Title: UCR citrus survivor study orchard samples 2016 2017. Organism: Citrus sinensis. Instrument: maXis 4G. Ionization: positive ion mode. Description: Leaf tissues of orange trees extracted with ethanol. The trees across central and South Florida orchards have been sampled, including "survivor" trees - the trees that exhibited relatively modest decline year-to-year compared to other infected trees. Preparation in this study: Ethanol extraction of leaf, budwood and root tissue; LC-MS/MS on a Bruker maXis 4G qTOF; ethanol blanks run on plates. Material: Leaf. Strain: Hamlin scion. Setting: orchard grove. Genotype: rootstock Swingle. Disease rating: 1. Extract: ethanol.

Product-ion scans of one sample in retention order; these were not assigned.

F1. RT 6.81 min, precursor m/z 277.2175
mz = 81.067 99.990 121.101 133.103 135.116 147.118 229.940 229.997 231.937 241.189 257.067 257.968 275.078 277.218
Rel. Int. = 13 9 22 24 16 12 10 15 12 10 16 16 12 100

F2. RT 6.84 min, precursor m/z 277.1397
mz = 131.002 147.032 149.014 156.038 157.037 167.025 177.007 191.025 203.020 217.045 229.996 245.105 255.037 277.140
Rel. Int. = 6 2 16 20 2 8 2 3 2 2 3 3 2 100

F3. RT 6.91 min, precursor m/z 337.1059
mz = 83.014 99.989 151.098 159.038 163.152 229.097 257.201 276.913 278.076 285.081 316.901 335.123 335.258 337.104
Rel. Int. = 6 6 13 6 8 6 6 7 7 6 6 8 10 100

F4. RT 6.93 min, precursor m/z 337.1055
mz = 105.062 131.086 195.047 204.029 219.079 229.875 237.848 248.940 312.139 315.102 318.012 335.125 335.225 337.107
Rel. Int. = 6 6 7 12 7 7 9 6 8 12 9 16 11 100

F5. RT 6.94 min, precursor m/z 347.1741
mz = 156.040 158.999 159.032 165.053 170.995 182.036 185.093 201.096 214.054 248.933 266.162 289.148 301.194 347.177
Rel. Int. = 31 11 8 12 14 11 10 7 11 12 10 10 9 100

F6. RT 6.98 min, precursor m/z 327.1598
mz = 173.042 183.078 204.186 241.051 243.065 246.894 270.084 271.105 276.946 280.066 285.113 290.899 325.131 327.161
Rel. Int. = 5 7 8 6 5 5 6 7 5 6 10 5 11 100

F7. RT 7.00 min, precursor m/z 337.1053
mz = 136.009 229.086 230.929 260.892 277.136 278.986 281.077 305.052 306.292 308.088 308.902 315.114 335.128 337.104
Rel. Int. = 9 17 9 10 8 9 8 12 8 9 26 12 9 100

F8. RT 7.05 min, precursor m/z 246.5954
mz = 131.048 161.951 175.036 183.023 184.037 189.058 191.043 193.036 194.130 196.051 225.093 229.086 231.064 231.925
Rel. Int. = 88 55 100 48 57 88 68 70 48 82 48 50 50 57

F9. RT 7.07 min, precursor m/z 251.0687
mz = 136.008 176.020 193.080 195.050 201.058 218.057 219.061 232.938 251.071
Rel. Int. = 9 12 13 20 10 14 14 8 100

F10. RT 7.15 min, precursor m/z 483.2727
mz = 83.084 251.065 252.074 311.258 312.260 313.272 317.092 323.069 368.869 390.859 406.349 428.827 447.258 462.132
Rel. Int. = 7 5 10 100 27 5 4 4 5 4 4 4 6 4

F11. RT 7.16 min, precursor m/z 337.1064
mz = 95.084 129.023 228.132 229.034 260.923 268.955 287.174 296.087 308.907 311.354 312.927 319.193 335.218 337.105
Rel. Int. = 8 6 6 7 6 6 8 8 7 8 8 5 13 100

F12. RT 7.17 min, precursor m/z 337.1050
mz = 80.051 234.961 258.080 259.099 270.922 273.002 287.081 296.920 297.916 312.931 331.932 335.129 335.195 337.107
Rel. Int. = 6 7 6 9 7 8 8 9 13 14 6 7 8 100

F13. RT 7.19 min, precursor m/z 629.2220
mz = 441.193 453.160 467.172 468.178 470.187 485.194 541.207 542.206 569.206 570.211 572.183 597.206 598.212 629.228
Rel. Int. = 8 10 5 7 8 4 15 7 37 7 5 7 7 100

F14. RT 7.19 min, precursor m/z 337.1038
mz = 241.069 254.972 256.052 260.102 282.083 282.916 284.095 294.081 297.085 297.978 301.962 302.878 312.914 337.107
Rel. Int. = 10 5 7 5 10 7 6 6 7 6 8 6 9 100

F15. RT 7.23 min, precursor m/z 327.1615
mz = 176.108 213.056 227.067 240.079 253.087 271.099 281.168 282.169 285.111 296.185 297.105 306.679 325.227 327.162
Rel. Int. = 21 6 10 9 7 10 75 24 10 16 10 18 100 67

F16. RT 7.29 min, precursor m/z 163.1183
mz = 81.067 107.054 119.053 120.085 121.086 122.094 131.053 141.978 144.982 145.080 148.095 149.109 150.124 163.117
Rel. Int. = 9 9 9 7 16 8 7 7 7 7 9 10 8 100

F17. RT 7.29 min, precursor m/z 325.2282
mz = 176.108 229.084 240.072 241.047 242.161 244.074 253.136 271.093 281.167 282.169 296.192 297.107 323.393 325.230
Rel. Int. = 13 5 5 5 5 5 5 5 46 12 15 7 7 100

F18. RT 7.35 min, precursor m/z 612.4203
mz = 158.080 187.161 197.125 226.176 313.259 324.130 430.426 456.210 456.826 509.325 510.360 539.929 578.257 612.423
Rel. Int. = 5 6 5 7 6 6 5 5 5 5 8 6 5 100

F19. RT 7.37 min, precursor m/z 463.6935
mz = 84.045 130.049 177.033 198.023 205.108 243.051 252.104 303.051 368.883 396.012 399.679 426.683 455.691 463.696
Rel. Int. = 11 37 15 9 10 7 8 7 8 7 9 7 11 100

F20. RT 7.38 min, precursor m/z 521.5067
mz = 167.026 171.887 184.072 185.079 251.119 264.243 377.891 451.344 463.003 466.944 494.605 498.499 507.503 512.014
Rel. Int. = 13 11 100 15 11 13 11 13 14 14 13 30 30 12

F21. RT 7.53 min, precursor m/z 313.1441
mz = 203.068 215.035 229.083 237.122 251.061 257.084 259.100 270.919 271.097 301.034 304.087 308.907 311.317 313.146
Rel. Int. = 8 19 8 10 13 31 10 8 20 11 8 10 9 100

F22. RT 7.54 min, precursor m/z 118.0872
mz = 83.926 98.989 118.088
Rel. Int. = 11 7 100

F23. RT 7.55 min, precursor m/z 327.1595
mz = 197.059 229.093 239.073 241.112 255.063 271.045 271.098 285.115 287.063 300.933 304.958 314.028 315.188 327.164
Rel. Int. = 7 9 14 11 8 8 18 18 6 9 7 6 7 100

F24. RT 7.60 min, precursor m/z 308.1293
mz = 241.055 249.076 257.066 257.800 266.967 267.156 275.100 278.083 285.703 293.141 294.107 298.888 303.243 308.125
Rel. Int. = 11 11 12 11 17 13 18 16 13 14 17 12 12 100

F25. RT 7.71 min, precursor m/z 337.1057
mz = 159.117 164.156 229.084 274.034 284.108 294.918 296.898 299.898 305.095 318.902 323.303 323.394 331.225 337.104
Rel. Int. = 6 7 11 9 6 8 7 11 11 6 7 6 8 100

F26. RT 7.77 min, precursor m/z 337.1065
mz = 98.984 121.103 203.070 268.910 269.920 272.873 296.900 310.067 310.912 312.930 315.934 330.058 335.224 337.103
Rel. Int. = 13 5 6 6 5 6 5 5 8 8 6 5 5 100

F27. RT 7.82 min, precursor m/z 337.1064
mz = 98.984 133.103 172.952 190.950 232.890 260.897 266.170 287.871 288.035 296.106 307.934 308.911 335.177 337.107
Rel. Int. = 14 8 8 8 11 7 8 10 9 10 8 22 7 100

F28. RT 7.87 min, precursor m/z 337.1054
mz = 84.960 98.978 137.025 157.014 229.100 230.931 251.091 259.093 273.164 303.935 316.118 330.917 335.256 337.107
Rel. Int. = 7 13 7 7 8 7 9 9 7 7 8 9 7 100

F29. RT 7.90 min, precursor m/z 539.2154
mz = 184.071 244.063 245.079 248.143 250.102 272.056 273.060 281.076 455.655 498.493 507.492 516.510 522.228 539.218
Rel. Int. = 12 89 10 22 10 100 17 14 10 20 11 13 12 16

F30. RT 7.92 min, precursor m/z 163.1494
mz = 81.067 102.967 107.087 108.088 117.057 117.980 122.058 141.063 148.975 163.150
Rel. Int. = 13 12 29 7 6 6 5 5 5 100

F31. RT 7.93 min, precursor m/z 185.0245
mz = 96.997 101.950 114.969 117.958 133.039 133.972 140.994 152.037 161.038 163.005 169.091 170.043 173.965 182.048
Rel. Int. = 32 42 36 28 33 26 26 59 100 25 25 26 26 42

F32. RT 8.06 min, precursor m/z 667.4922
mz = 81.016 125.055 243.171 278.884 281.088 304.094 343.219 345.241 346.240 349.136 358.840 361.861 450.883 623.984
Rel. Int. = 5 9 13 5 5 7 5 100 19 16 5 6 5 7

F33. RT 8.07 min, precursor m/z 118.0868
mz = 96.939 118.086
Rel. Int. = 4 100

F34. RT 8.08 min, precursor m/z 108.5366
mz = 87.007 95.009 96.014 97.010
Rel. Int. = 98 35 100 65

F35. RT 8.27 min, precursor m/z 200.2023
mz = 80.073 125.007 135.947 158.004 159.121 174.980 175.971 176.957 176.981 185.041 188.047 193.978 194.990 200.204
Rel. Int. = 8 5 6 6 5 5 26 5 18 11 8 5 5 100

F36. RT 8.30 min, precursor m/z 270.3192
mz = 131.977 139.986 167.040 174.070 181.018 189.040 223.925 231.926 246.014 249.283 251.150 252.105 253.307 270.320
Rel. Int. = 10 7 11 8 11 7 10 8 9 5 6 6 6 100

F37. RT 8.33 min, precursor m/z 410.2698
mz = 164.071 180.067 182.070 251.075 302.887 316.850 339.001 343.215 349.153 381.853 388.856 388.887 408.094 410.271
Rel. Int. = 24 47 8 8 8 11 11 11 9 9 7 16 7 100

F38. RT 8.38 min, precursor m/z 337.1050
mz = 89.058 131.086 146.976 154.933 195.051 207.209 230.936 258.962 308.907 312.926 315.113 327.888 329.971 337.108
Rel. Int. = 8 9 12 8 8 8 12 10 11 11 10 12 8 100

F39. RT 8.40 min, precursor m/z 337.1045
mz = 89.058 109.063 133.091 190.993 200.923 267.895 270.902 284.123 297.895 299.904 313.215 315.116 335.266 337.105
Rel. Int. = 10 9 9 10 12 10 8 8 9 9 9 12 8 100

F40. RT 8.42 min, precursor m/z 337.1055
mz = 84.958 89.061 151.099 152.951 170.966 193.988 201.166 238.931 242.948 275.094 312.914 315.020 315.106 337.106
Rel. Int. = 10 11 22 11 14 14 12 15 11 14 13 17 11 100

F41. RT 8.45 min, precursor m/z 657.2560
mz = 440.155 441.196 468.176 469.185 481.158 483.156 496.194 569.241 570.243 597.236 598.243 599.232 600.247 657.257
Rel. Int. = 7 16 9 13 11 6 8 17 11 58 35 14 9 100

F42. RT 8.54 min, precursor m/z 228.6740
mz = 154.113 159.045 169.078 171.046 173.098 175.039 176.044 185.116 187.045 207.143 211.081 213.059 214.062 214.151
Rel. Int. = 42 29 19 16 17 100 19 34 26 77 22 45 58 34

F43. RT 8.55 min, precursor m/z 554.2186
mz = 250.153 258.078 286.070 310.107 311.115 338.101 419.141 435.490 461.843 467.325 477.317 527.991 529.002 554.223
Rel. Int. = 10 24 31 24 8 32 8 8 10 9 10 9 10 100

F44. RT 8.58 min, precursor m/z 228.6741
mz = 147.045 154.113 174.065 175.040 176.042 183.082 185.119 186.960 187.039 193.128 201.055 204.969 207.144 214.062
Rel. Int. = 38 16 17 92 13 16 15 24 56 32 28 21 100 24

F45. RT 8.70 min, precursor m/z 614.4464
mz = 145.103 147.117 203.156 273.230 296.231 299.199 309.254 336.333 435.324 436.324 536.790 537.385 540.531 614.445
Rel. Int. = 10 7 5 5 6 6 5 5 9 5 5 5 5 100

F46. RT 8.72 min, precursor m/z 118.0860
mz = 85.941 118.086
Rel. Int. = 7 100

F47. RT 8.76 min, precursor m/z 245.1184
mz = 124.087 134.073 184.972 187.036 189.041 191.057 191.107 206.137 210.073 212.153 216.058 219.086 240.936 245.122
Rel. Int. = 15 12 12 21 12 11 14 20 21 17 12 15 13 100

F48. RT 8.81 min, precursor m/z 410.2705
mz = 79.050 119.085 121.029 164.071 180.066 199.082 220.176 248.129 325.141 342.210 349.849 359.872 383.968 410.272
Rel. Int. = 3 3 72 9 23 4 3 11 3 3 3 3 4 100

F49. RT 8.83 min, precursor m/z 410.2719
mz = 121.029 122.033 122.069 164.073 165.072 179.101 180.064 181.070 212.870 293.162 308.909 315.201 370.122 410.272
Rel. Int. = 59 7 5 13 4 5 8 6 4 4 5 7 7 100

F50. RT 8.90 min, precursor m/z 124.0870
mz = 83.059 84.048 84.962 102.971 107.060 124.088
Rel. Int. = 8 9 5 17 18 100

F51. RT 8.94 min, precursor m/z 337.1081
mz = 145.092 147.113 151.100 169.011 189.008 209.050 227.035 278.894 279.101 296.070 308.906 318.185 324.099 337.106
Rel. Int. = 16 8 10 9 10 8 8 8 13 8 8 8 11 100

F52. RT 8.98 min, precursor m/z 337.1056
mz = 151.008 165.091 185.900 207.055 225.047 230.076 254.947 257.198 295.916 305.182 312.047 320.891 324.176 337.108
Rel. Int. = 10 11 11 10 18 11 11 17 14 15 16 10 12 100

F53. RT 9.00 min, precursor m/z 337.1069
mz = 181.066 187.006 191.038 201.059 273.011 291.979 297.896 299.907 303.057 305.215 310.088 315.114 328.681 337.107
Rel. Int. = 7 7 9 7 7 7 7 8 13 7 14 11 12 100

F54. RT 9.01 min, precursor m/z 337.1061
mz = 170.908 192.073 197.036 197.085 204.911 210.084 250.153 282.857 295.875 312.926 317.182 321.058 335.164 337.105
Rel. Int. = 13 8 10 9 9 8 9 15 8 9 8 9 10 100

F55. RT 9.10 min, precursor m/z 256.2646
mz = 102.096 157.031 191.030 205.056 217.052 226.150 229.049 232.908 243.075 245.956 248.944 252.949 253.955 256.265
Rel. Int. = 6 4 6 4 4 5 13 5 5 4 4 4 6 100

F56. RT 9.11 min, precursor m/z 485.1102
mz = 101.055 101.096 156.100 285.104 287.920 309.158 310.982 390.839 393.867 431.875 441.278 451.836 478.102 485.115
Rel. Int. = 8 13 10 8 8 9 7 8 8 9 8 8 9 100

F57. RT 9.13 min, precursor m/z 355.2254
mz = 75.028 103.077 140.093 157.081 178.221 205.124 214.928 216.131 220.937 229.077 331.053 349.063 353.199 355.227
Rel. Int. = 5 5 6 5 5 5 7 5 6 6 8 15 5 100

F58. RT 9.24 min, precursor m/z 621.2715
mz = 325.681 431.190 433.202 447.215 448.219 461.194 475.217 475.262 521.255 547.239 549.251 577.264 593.282 621.272
Rel. Int. = 3 3 4 3 4 3 3 3 4 8 6 4 3 100

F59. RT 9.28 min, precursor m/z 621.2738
mz = 167.946 245.942 329.964 332.858 338.090 419.222 432.250 433.201 473.820 476.019 488.800 560.923 562.864 621.276
Rel. Int. = 6 7 7 7 6 17 12 11 7 7 8 7 6 100

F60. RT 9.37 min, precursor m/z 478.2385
mz = 213.053 220.117 234.134 235.140 248.144 250.160 251.064 251.161 252.175 261.146 316.201 353.117 363.181 420.238
Rel. Int. = 17 12 14 23 9 100 20 14 14 13 17 7 17 11

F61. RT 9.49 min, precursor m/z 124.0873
mz = 83.057 84.959 113.965 115.950 124.085
Rel. Int. = 5 34 7 6 100

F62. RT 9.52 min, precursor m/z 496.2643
mz = 133.087 171.079 219.019 257.086 271.104 313.144 314.140 317.191 333.181 335.199 349.164 427.257 487.267 487.770
Rel. Int. = 11 12 14 35 24 51 31 13 12 11 11 11 100 17

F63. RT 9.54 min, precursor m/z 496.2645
mz = 257.080 271.086 313.144 334.183 335.191 356.155 358.166 440.191 442.813 479.393 486.776 487.265 487.770 488.269
Rel. Int. = 15 15 95 22 33 14 15 20 19 18 17 62 100 20

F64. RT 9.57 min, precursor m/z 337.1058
mz = 140.972 144.999 165.018 170.883 174.991 181.055 248.855 263.829 272.915 287.070 294.904 315.106 317.111 337.107
Rel. Int. = 10 8 13 8 12 9 11 7 7 9 9 16 8 100

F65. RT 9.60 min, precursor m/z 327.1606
mz = 167.884 189.100 198.942 203.030 239.068 241.053 243.061 253.026 259.103 271.095 283.271 297.105 306.669 327.161
Rel. Int. = 7 9 7 9 14 14 8 8 9 21 8 19 9 100

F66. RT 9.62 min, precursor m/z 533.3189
mz = 206.096 207.101 209.047 220.112 221.118 222.129 234.129 235.137 249.962 250.160 251.162 252.169 445.263 533.315
Rel. Int. = 5 3 3 13 3 3 11 25 4 100 26 3 8 3

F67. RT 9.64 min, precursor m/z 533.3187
mz = 167.078 168.083 182.094 194.093 196.105 206.095 208.112 220.112 221.120 234.130 235.132 250.160 251.165 533.311
Rel. Int. = 2 4 2 2 4 5 2 13 4 7 14 100 11 5

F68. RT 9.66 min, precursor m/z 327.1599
mz = 181.069 185.063 213.054 239.068 253.090 255.065 271.099 272.112 285.102 294.085 306.157 307.199 325.276 327.162
Rel. Int. = 7 5 6 6 6 7 16 5 9 5 16 5 21 100

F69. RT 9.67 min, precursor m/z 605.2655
mz = 196.115 207.069 212.126 301.871 310.109 338.103 345.241 495.782 516.328 533.243 587.249 602.418 603.283 605.258
Rel. Int. = 18 16 24 15 35 62 20 16 18 16 46 23 15 100

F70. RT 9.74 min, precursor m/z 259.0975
mz = 102.974 189.054 201.053 205.048 207.106 216.046 217.046 227.073 229.051 243.067 244.073 252.952 253.948 259.100
Rel. Int. = 4 7 14 13 4 4 7 14 21 7 8 10 4 100

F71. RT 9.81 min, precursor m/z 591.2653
mz = 390.130 416.205 429.215 445.209 445.244 459.235 475.243 487.257 488.253 531.161 531.237 532.237 589.245 591.262
Rel. Int. = 2 4 3 2 2 4 4 8 7 3 6 3 4 100

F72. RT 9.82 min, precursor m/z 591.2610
mz = 443.229 444.236 445.238 459.248 472.230 473.237 475.248 487.251 488.252 503.245 531.236 532.238 589.480 591.260
Rel. Int. = 3 2 2 3 2 4 2 13 2 2 7 4 1 100

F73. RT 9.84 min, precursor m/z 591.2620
mz = 433.245 447.219 459.254 460.223 461.236 473.233 487.248 488.260 505.221 531.243 532.244 533.254 534.253 591.260
Rel. Int. = 5 3 3 6 4 4 10 3 5 4 5 11 3 100

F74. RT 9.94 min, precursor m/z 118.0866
mz = 76.925 118.085
Rel. Int. = 12 100

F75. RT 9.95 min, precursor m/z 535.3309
mz = 83.025 168.083 181.089 182.098 183.100 196.116 197.117 222.126 252.175 253.178 378.388 447.289 479.280 535.328
Rel. Int. = 2 7 10 3 4 24 5 3 100 15 2 5 3 5

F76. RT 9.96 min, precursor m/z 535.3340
mz = 166.094 168.084 181.089 182.097 196.114 197.116 209.117 252.176 253.180 254.180 447.278 450.928 479.269 535.331
Rel. Int. = 2 2 5 2 13 3 2 100 25 2 3 2 2 10

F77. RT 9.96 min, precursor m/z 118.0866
mz = 76.932 118.087
Rel. Int. = 5 100

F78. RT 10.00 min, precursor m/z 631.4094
mz = 169.088 187.098 227.126 241.217 242.222 245.142 246.138 373.191 427.302 428.304 431.223 547.249 613.391 614.392
Rel. Int. = 8 21 5 100 20 24 7 7 13 5 10 5 21 6

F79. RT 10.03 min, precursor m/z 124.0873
mz = 115.965 124.086
Rel. Int. = 4 100

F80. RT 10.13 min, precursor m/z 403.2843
mz = 230.993 266.934 267.056 267.217 277.184 312.874 319.265 327.798 352.878 372.948 375.273 376.368 377.070 403.287
Rel. Int. = 10 9 8 10 8 7 7 8 12 11 10 8 8 100

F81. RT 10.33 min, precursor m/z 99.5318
mz = 74.939 88.024 97.010 97.026
Rel. Int. = 56 100 93 58

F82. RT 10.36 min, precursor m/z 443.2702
mz = 83.084 130.998 157.888 195.020 323.230 327.129 341.243 359.250 360.250 378.259 397.265 410.339 441.380 443.265
Rel. Int. = 10 12 13 11 10 11 32 79 26 15 11 11 13 100

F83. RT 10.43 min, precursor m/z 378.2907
mz = 95.086 109.102 112.026 245.157 250.160 259.101 267.270 298.122 341.250 341.305 359.247 359.312 360.316 378.292
Rel. Int. = 13 9 9 8 7 7 35 6 15 15 22 14 6 100

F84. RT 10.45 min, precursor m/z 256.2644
mz = 84.079 85.100 97.098 174.038 198.041 198.929 201.060 203.072 205.050 229.055 231.045 233.903 253.157 256.265
Rel. Int. = 2 2 3 3 2 3 4 4 5 4 3 3 3 100

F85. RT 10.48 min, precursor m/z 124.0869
mz = 100.030 124.088
Rel. Int. = 4 100

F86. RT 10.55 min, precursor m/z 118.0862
mz = 76.934 94.942 112.956 118.088
Rel. Int. = 4 5 4 100

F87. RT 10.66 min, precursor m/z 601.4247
mz = 137.093 151.074 165.091 165.135 221.156 234.166 345.231 367.272 520.367 521.247 521.368 541.398 583.418 601.433
Rel. Int. = 19 17 40 12 56 12 14 16 25 14 27 13 15 100

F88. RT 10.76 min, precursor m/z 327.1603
mz = 188.078 203.031 227.070 245.877 253.090 261.879 261.904 271.094 279.905 285.127 297.033 297.113 306.755 327.164
Rel. Int. = 11 12 13 12 12 11 21 26 12 21 12 25 11 100

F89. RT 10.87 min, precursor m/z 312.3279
mz = 83.083 88.079 126.094 137.137 149.058 231.026 257.079 262.057 268.303 270.275 287.038 288.845 295.006 310.312
Rel. Int. = 60 67 71 48 69 52 100 79 52 50 60 62 69 60

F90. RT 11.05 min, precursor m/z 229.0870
mz = 129.075 173.060 175.042 176.047 181.971 183.085 186.064 187.041 187.082 213.053 214.064 214.132 223.152 229.088
Rel. Int. = 2 8 14 3 3 3 3 3 2 4 6 3 3 100

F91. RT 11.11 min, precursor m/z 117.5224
mz = 74.938 92.950
Rel. Int. = 100 100
